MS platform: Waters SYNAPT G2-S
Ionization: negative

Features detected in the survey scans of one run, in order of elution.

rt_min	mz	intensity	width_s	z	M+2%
0.57	508.869	6.3e2	15	-	-
0.77	101.024	2.7e3	12	-	-
0.77	259.011	1.4e3	12	-	-
0.77	159.029	7.3e2	17	-	-
0.85	163.060	2.4e3	17	-	-
0.85	119.035	2.0e3	17	-	-
0.85	117.019	1.6e3	17	-	-
0.85	342.937	1.4e3	25	-	-
0.91	492.092	2.1e3	12	-	-
0.91	134.895	1.6e3	17	-	-
0.91	178.965	1.1e3	15	-	-
0.91	138.019	7.2e2	15	-	-
0.99	359.046	2.3e3	12	-	-
0.99	238.889	1.9e3	25	-	-
0.99	194.959	1.6e3	15	-	-
0.99	284.987	1.4e3	25	-	-
0.99	254.854	1.4e3	25	-	-
0.99	190.963	1.2e3	15	-	-
0.99	270.826	8.7e2	17	-	-
0.99	302.941	5.4e2	15	-	-
0.99	484.835	5.1e2	17	-	-
0.99	218.047	4.2e2	20	-	-
0.99	286.035	3.2e2	20	-	-
1.05	348.919	2.2e3	20	-	-
1.05	468.866	1.4e3	17	-	-
1.05	572.839	1.1e3	17	-	-
1.05	228.938	1.1e3	20	-	-
1.05	490.846	8.8e2	25	-	-
1.05	382.026	8.7e2	15	-	-
1.05	180.911	8.6e2	45	-	-
1.05	485.075	7.1e2	23	-	-
1.05	463.094	6.4e2	23	-	-
1.05	108.020	5.8e2	20	-	-
1.05	409.038	5.7e2	23	-	-
1.05	337.993	4.9e2	20	-	-
1.11	420.991	1.8e3	15	-	-
1.11	540.937	1.7e3	15	-	-
1.11	213.000	1.6e3	25	-	-
1.11	568.929	1.5e3	15	-	-
1.11	562.921	1.4e3	15	-	-
1.11	370.901	1.3e3	20	-	-
1.11	474.874	1.1e3	20	-	-
1.11	270.957	1.0e3	25	-	-
1.11	435.949	9.3e2	20	-	-
1.11	326.930	8.6e2	17	-	-
1.11	364.883	7.8e2	15	-	-
1.11	363.875	7.2e2	20	-	-
1.11	199.940	4.8e2	28	-	-
1.11	590.910	4.4e2	15	-	-
1.11	263.101	3.5e2	53	-	-
1.19	387.011	2.7e3	16	-	-
1.19	280.986	2.3e3	20	-	-
1.19	151.026	1.9e3	12	-	-
1.19	247.984	9.6e2	20	-	-
1.19	458.030	7.7e2	28	-	-
1.19	292.955	7.0e2	28	-	-
1.19	144.030	6.1e2	15	-	-
1.19	302.968	3.1e2	25	-	-
1.24	159.065	1.6e3	16	-	-
1.24	285.057	1.5e3	28	-	-
1.24	440.004	1.2e3	21	1	-
1.24	180.052	7.8e2	21	-	-
1.24	270.947	7.5e2	16	-	-
1.24	284.085	6.5e2	36	-	-
1.24	365.004	5.9e2	16	-	-
1.24	406.067	5.8e2	28	-	-
1.24	245.090	5.5e2	16	-	-
1.24	390.983	5.4e2	16	-	-
1.24	151.001	5.2e2	36	-	-
1.24	458.973	4.2e2	16	-	-
1.24	248.898	4.0e2	28	-	-
1.24	272.955	3.2e2	20	-	-
1.32	342.039	2.7e3	21	-	-
1.32	240.049	2.3e3	21	-	-
1.32	342.937	1.9e3	16	-	-
1.32	180.065	1.6e3	16	-	-
1.32	148.040	1.3e3	23	-	-
1.32	347.941	8.4e2	20	-	-
1.32	218.011	6.0e2	20	-	-
1.32	314.936	5.3e2	25	-	-
1.32	208.958	4.8e2	20	-	-
1.32	369.002	4.1e2	20	-	-
1.32	242.064	3.6e2	43	-	-
1.32	433.116	3.2e2	21	-	-
1.32	164.926	2.4e2	23	-	-
1.38	214.017	2.4e3	20	-	-
1.38	117.019	1.6e3	16	-	-
1.38	154.062	1.4e3	12	-	-
1.38	190.964	1.2e3	16	-	-
1.38	296.926	1.1e3	20	-	-
1.38	186.928	1.1e3	43	-	-
1.38	420.999	9.5e2	23	-	-
1.38	381.043	9.0e2	16	-	-
1.38	279.069	9.0e2	16	-	-
1.38	266.977	8.6e2	21	-	-
1.38	267.093	7.9e2	20	-	-
1.38	206.986	7.2e2	16	-	-
1.38	369.039	6.2e2	40	-	-
1.38	316.985	5.4e2	20	-	-
1.38	338.945	4.7e2	20	-	-
